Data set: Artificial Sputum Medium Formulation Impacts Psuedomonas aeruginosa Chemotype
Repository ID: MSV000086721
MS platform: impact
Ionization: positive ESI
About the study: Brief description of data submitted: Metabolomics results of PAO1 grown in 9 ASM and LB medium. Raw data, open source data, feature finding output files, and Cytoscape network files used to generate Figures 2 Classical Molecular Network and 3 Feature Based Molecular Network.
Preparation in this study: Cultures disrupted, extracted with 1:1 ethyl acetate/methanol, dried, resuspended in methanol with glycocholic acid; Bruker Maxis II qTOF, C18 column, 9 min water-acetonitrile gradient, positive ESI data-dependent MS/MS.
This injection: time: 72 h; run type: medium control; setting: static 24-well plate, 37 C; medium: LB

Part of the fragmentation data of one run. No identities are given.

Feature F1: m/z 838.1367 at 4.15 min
strong (>30%): 245.1131
medium (5-30%): 827.4316 653.3636 639.3557 638.3526 621.3464 620.3431 618.3297 607.3770 584.3295 583.3240 555.3253 472.2940 456.2708 455.2643 453.2488 427.2688 360.1945 357.1868 342.1799 340.1631 296.1988 230.1604 230.1137 227.1066 226.1172 197.1299 169.1340

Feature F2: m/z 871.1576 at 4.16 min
strong (>30%): 653.3633 583.3246 344.1820 227.1021
medium (5-30%): 725.4126 693.8956 693.3936 654.3676 635.3553 625.3630 584.3299 472.2945 455.2609 454.2443 453.2450 345.1849 344.2109 342.1815 340.1582 326.1677 245.1149 230.1138 229.1547 228.1065 226.1194 217.1345 199.1074 169.1354

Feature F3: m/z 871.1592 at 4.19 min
strong (>30%): 584.3353 583.3260 344.1828 227.1017
medium (5-30%): 834.4959 682.3888 654.3741 653.3672 638.3494 636.3376 635.3458 603.3058 486.2766 472.2902 472.2448 455.2643 453.2462 360.1907 346.1901 345.1835 342.1802 340.1622 296.1978 263.1405 245.1168 226.1179 199.1063 173.1265

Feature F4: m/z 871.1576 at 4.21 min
strong (>30%): 653.3630 602.7996 583.3235 344.1812 227.1000
medium (5-30%): 760.4427 682.3945 654.3586 636.3409 625.3657 603.3016 585.3337 584.3230 540.2756 455.2604 453.2461 427.2725 425.2544 345.1862 342.1765 340.1577 245.1105 230.1136 229.1175 215.1382 201.1242 199.1103 86.0970

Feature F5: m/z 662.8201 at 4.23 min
strong (>30%): 603.3017 602.7979
medium (5-30%): 645.3243 605.8068 604.3018 603.8054 594.7880 594.2916 554.7728 554.2645 553.7646 553.2660 544.2604 530.2714 483.7282 483.2350 482.7325 480.7337 474.2174 417.2169 344.1766 279.1697 229.1554 213.1601 195.1491 183.1501 171.1470 114.0907

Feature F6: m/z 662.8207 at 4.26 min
strong (>30%): 603.8020 603.3010 602.7989 553.2651
medium (5-30%): 645.3148 605.8024 605.3083 593.7911 554.2696 553.7681 545.2640 544.7618 544.2580 532.2653 530.7635 530.2657 489.2481 483.2229 482.7319 473.7275 433.6940 433.1930 417.2129 229.1555 223.1456 213.1588 195.1490 114.0924

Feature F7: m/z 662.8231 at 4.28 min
strong (>30%): 603.8081 603.3040 602.7998 553.2644
medium (5-30%): 604.8023 604.2853 593.7339 554.2678 553.7731 532.2625 522.7612 489.2476 483.2293 482.7235 433.6928 431.7086 431.2084 422.1956 360.1882 304.1799 263.0638 261.1290 245.1173 229.1556 195.1484 167.1570 114.0895 70.0678

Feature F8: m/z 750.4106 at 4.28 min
strong (>30%): 583.3255 245.1133
medium (5-30%): 736.4434 639.3430 638.3576 455.2661 391.2388 366.2222 358.2134 342.1837 308.1965 263.1385 242.1548 230.1119 229.1566 225.1219 211.1426 200.1398 196.1183 195.1156 183.1497 169.1354 155.0792 133.0614 86.0958 84.0435 72.0873 70.0665

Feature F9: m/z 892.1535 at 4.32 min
strong (>30%): 245.1129
medium (5-30%): 797.3984 780.3997 667.3588 666.3284 639.3425 638.3474 635.3679 583.3243 555.3278 537.2990 532.2922 527.2774 455.2543 425.2553 359.2185 344.1847 342.1930 340.1618 325.1881 308.1951 263.1375 246.1154 242.1474 230.1123 156.0768 70.0753 70.0658

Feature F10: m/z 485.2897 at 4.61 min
strong (>30%): 413.2869 412.2850 337.2522
medium (5-30%): 470.2893 431.3029 430.2945 338.2567 320.2463 319.2422 241.1944 227.1439 213.1644 209.1318 199.1495 173.1329 158.0825
weak (<5%): 456.2496 414.2919 263.1783 243.1750 227.1807 224.1277 210.1133 175.1501 159.1188 105.0711 93.0707 76.0381

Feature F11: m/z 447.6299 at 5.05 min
strong (>30%): 314.0860 305.0805 268.0954
medium (5-30%): 324.0573 315.0851 306.0838 302.0674 299.0786 298.0746 280.0633 269.1009
weak (<5%): 342.0670 305.7348 283.0884 270.1016

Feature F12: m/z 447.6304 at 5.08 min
strong (>30%): 314.0862 305.0804 268.0967
medium (5-30%): 342.0652 324.0547 316.0849 306.0835 298.0769 280.0624 269.0997
weak (<5%): 292.0989
